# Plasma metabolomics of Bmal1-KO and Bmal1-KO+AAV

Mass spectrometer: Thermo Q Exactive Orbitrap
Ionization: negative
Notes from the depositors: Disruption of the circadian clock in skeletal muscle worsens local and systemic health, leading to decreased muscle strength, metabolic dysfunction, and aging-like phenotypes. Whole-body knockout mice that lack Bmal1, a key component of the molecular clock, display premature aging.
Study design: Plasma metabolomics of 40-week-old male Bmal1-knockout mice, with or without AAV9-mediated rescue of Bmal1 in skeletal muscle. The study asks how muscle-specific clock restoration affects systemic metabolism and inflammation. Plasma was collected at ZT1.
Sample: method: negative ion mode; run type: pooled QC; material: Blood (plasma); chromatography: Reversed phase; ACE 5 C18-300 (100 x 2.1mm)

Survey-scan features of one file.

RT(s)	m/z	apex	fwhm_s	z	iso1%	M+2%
378	170.092	1.2e7	3	1	3	-
378	164.072	4.8e6	3	1	10	-
378	238.079	3.1e6	3	1	4	1
378	232.059	1.3e6	3	1	11	1
378	300.048	3.2e5	4	1	9	-
378	363.172	2.7e5	2	1	6	-
378	357.152	2.4e5	2	1	14	-
378	306.066	4.1e5	4	1	5	1
380	100.004	2.1e5	76	-	-	-
404	264.091	2.9e5	2	1	14	6
405	102.956	1.8e5	302	-	-	-
419	178.978	4.2e5	339	-	-	-
419	152.986	2.1e5	3	1	3	6
420	112.985	5.2e6	807	-	-	-
443	248.960	2.5e5	235	-	-	-
444	145.050	3.5e5	23	1	7	-
444	173.009	8.9e6	2	1	7	1
444	111.009	8.5e6	2	1	6	1
444	295.049	6.0e6	2	1	12	4
444	363.036	1.8e6	2	1	12	4
444	385.018	3.3e5	2	1	12	5
444	88.988	3.0e5	3	-	-	-
444	613.087	1.8e5	2	1	24	11
447	180.973	3.9e5	302	1	5	-
447	88.988	2.5e5	2	-	-	-
448	146.938	3.9e5	71	-	-	-
448	88.987	2.4e5	4	-	-	-
449	173.009	1.1e6	2	1	7	-
449	379.001	2.5e5	2	1	12	-
449	353.007	2.4e5	3	-	-	-
449	295.049	8.1e7	2	1	12	4
449	363.036	4.0e6	2	1	13	4
449	111.008	1.5e6	2	1	6	-
449	613.087	9.8e5	2	1	28	14
449	87.008	9.3e5	2	1	3	-
449	385.018	6.8e5	3	-	-	-
449	635.068	2.0e5	2	1	24	7
452	180.973	4.0e5	15	1	4	-
452	88.988	1.8e5	2	-	-	-
453	248.960	2.7e5	15	-	-	-
457	174.956	1.3e6	338	-	-	-
460	158.978	4.2e5	338	-	-	-
464	157.012	3.8e5	15	1	4	-
465	131.071	2.2e5	7	1	6	-
465	291.079	2.2e5	1	-	-	-
465	117.019	5.4e5	3	1	4	-
465	504.183	2.1e5	4	-	-	-
465	275.092	1.6e6	4	-	-	-
465	295.049	6.7e5	3	-	-	-
465	206.410	2.6e5	3	-	-	-
465	75.030	2.2e5	1	-	-	-
465	206.406	2.0e5	2	-	-	-
466	88.987	2.2e5	4	-	-	-
466	274.088	9.6e6	4	-	-	-
466	503.179	6.3e5	4	-	-	-
466	145.050	6.2e5	4	-	-	-
466	242.077	5.0e5	3	1	7	43
466	220.080	3.4e5	3	1	10	-
466	75.030	2.7e5	1	-	-	-
466	191.020	2.7e5	2	-	-	-
466	497.161	2.5e5	3	1	34	-
466	206.101	1.7e8	2	1	15	1
466	413.209	2.1e7	2	1	32	5
466	435.191	1.0e7	3	1	31	5
466	116.050	1.1e6	2	-	-	-
466	252.107	8.9e5	3	-	-	-
466	451.165	5.0e5	3	1	31	-
466	434.185	3.6e5	3	-	-	-
466	145.085	2.6e5	2	-	-	-
466	276.095	1.9e5	4	-	-	-
466	203.083	9.3e6	2	1	11	-
466	205.095	2.8e6	2	-	-	-
466	410.191	2.0e6	2	1	29	-
466	412.203	6.5e5	2	-	-	-
466	664.282	5.8e5	3	1	53	18
466	162.111	2.5e5	2	-	-	-
466	228.082	1.9e5	4	-	-	-
466	658.266	1.8e5	2	-	-	-
467	432.172	1.0e6	3	1	29	-
467	161.081	2.5e5	4	-	-	-
467	264.060	7.5e5	4	-	-	-
467	302.089	1.8e5	4	-	-	-
467	271.069	5.8e5	4	-	-	-
467	336.059	2.9e5	5	-	-	-
467	284.096	2.0e5	2	1	21	-
468	342.076	5.7e5	3	1	17	-
468	352.031	2.9e5	1	1	19	9
468	266.057	2.3e5	4	1	10	-
468	291.079	3.2e5	2	1	13	-
469	157.012	3.7e5	52	1	5	-
469	248.960	2.8e5	52	-	-	-
478	190.928	7.7e5	2	1	4	4
478	146.938	6.8e5	2	-	-	-
478	180.973	4.4e5	52	-	-	-
478	102.956	2.0e5	52	-	-	-
478	162.839	1.9e5	2	-	-	-
479	160.842	2.0e5	2	-	-	-
481	159.066	4.0e5	11	-	-	-
483	178.978	3.4e5	88	-	-	-
495	218.101	2.3e5	3	1	17	-
